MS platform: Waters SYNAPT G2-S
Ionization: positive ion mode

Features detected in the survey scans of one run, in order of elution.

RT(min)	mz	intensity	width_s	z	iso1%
0.73	394.073	1.7e3	3	-	-
0.73	272.113	1.6e3	6	-	-
0.73	166.086	1.6e3	5	-	-
0.73	127.087	1.5e3	4	-	-
0.73	413.104	1.4e3	4	-	-
0.73	319.160	1.4e3	6	-	-
0.73	112.087	1.2e3	5	-	-
0.73	198.037	9.5e2	6	-	-
0.73	203.103	8.1e2	4	-	-
0.73	275.071	6.2e2	5	-	-
0.73	274.092	6.2e2	13	-	-
0.73	134.061	5.4e2	11	-	-
0.73	359.191	4.8e2	9	-	-
0.73	168.077	4.7e2	9	-	-
0.75	166.098	6.5e3	4	-	-
0.75	328.138	5.5e3	5	-	-
0.75	364.062	4.9e3	6	-	-
0.75	104.053	4.0e3	3	-	-
0.75	144.066	3.5e3	4	-	-
0.75	283.041	3.1e3	6	-	-
0.75	195.112	2.8e3	4	-	-
0.75	408.051	2.0e3	6	-	-
0.75	188.092	1.4e3	7	-	-
0.75	409.020	1.4e3	6	-	-
0.75	186.076	1.1e3	6	-	-
0.75	281.111	9.0e2	3	-	-
0.75	243.043	7.3e2	5	-	-
0.75	260.161	6.9e2	6	-	-
0.76	121.040	6.5e3	8	-	-
0.76	224.091	5.9e3	7	1	15
0.76	122.060	5.1e3	4	-	-
0.76	169.061	3.9e3	4	-	-
0.76	330.059	3.8e3	4	-	-
0.76	162.058	2.5e3	4	-	-
0.76	303.155	2.4e3	5	-	-
0.76	533.221	2.2e3	5	-	-
0.76	345.093	2.2e3	3	-	-
0.76	208.063	2.2e3	4	-	-
0.76	404.997	1.9e3	4	-	-
0.76	144.113	1.7e3	7	-	-
0.76	314.037	1.4e3	4	-	-
0.76	146.081	1.3e3	5	-	-
0.76	193.061	8.1e2	9	-	-
0.76	135.029	7.4e2	7	-	-
0.76	187.071	7.4e2	3	-	-
0.76	153.066	7.1e2	20	-	-
0.76	179.068	5.5e2	5	-	-
0.78	211.119	6.2e3	6	-	-
0.78	135.005	1.8e3	4	-	-
0.78	353.085	1.6e3	4	-	-
0.78	148.061	9.8e2	8	-	-
0.78	197.005	8.2e2	6	-	-
0.78	244.129	6.8e2	11	-	-
0.78	151.039	6.7e2	7	-	-
0.78	136.039	6.7e2	16	-	-
0.78	274.129	5.8e2	7	-	-
0.80	113.023	5.8e3	6	-	-
0.80	159.077	5.8e3	5	-	-
0.80	276.090	5.0e3	5	-	-
0.80	327.011	3.7e3	6	-	-
0.80	210.112	3.0e3	6	-	-
0.80	316.103	2.4e3	5	-	-
0.80	220.129	2.3e3	5	-	-
0.80	517.093	2.1e3	5	-	-
0.80	271.141	1.9e3	5	-	-
0.80	201.087	1.7e3	5	-	-
0.80	238.072	1.6e3	11	-	-
0.80	218.114	1.6e3	5	-	-
0.80	162.022	1.4e3	6	-	-
0.80	334.113	1.3e3	4	-	-
0.80	246.098	1.3e3	5	-	-
0.80	174.124	1.1e3	4	-	-
0.80	303.119	1.0e3	6	-	-
0.80	181.097	8.5e2	14	-	-
0.80	246.042	7.7e2	9	-	-
0.80	209.092	7.4e2	17	-	-
0.81	262.129	6.5e3	5	-	-
0.81	158.129	4.9e3	5	-	-
0.81	152.057	4.6e3	5	-	-
0.81	370.073	3.7e3	5	-	-
0.81	430.198	3.2e3	5	-	-
0.81	443.115	2.8e3	5	-	-
0.81	165.065	2.6e3	7	-	-
0.81	459.089	2.5e3	5	-	-
0.81	240.134	2.2e3	6	-	-
0.81	233.113	2.1e3	9	-	-
0.81	115.087	1.8e3	4	-	-
0.81	227.091	1.6e3	7	-	-
0.81	391.017	1.2e3	9	-	-
0.81	359.027	1.0e3	4	-	-
0.81	218.138	5.7e2	7	-	-
0.81	214.107	4.7e2	16	-	-
0.84	230.114	5.8e3	6	1	9
0.84	217.118	3.6e3	6	-	-
0.84	227.103	3.4e3	12	-	-
0.84	386.987	3.2e3	5	-	-
0.84	275.160	2.8e3	5	-	-
0.84	319.095	2.8e3	7	-	-
0.84	122.025	2.6e3	9	-	-
0.84	295.129	2.2e3	6	-	-
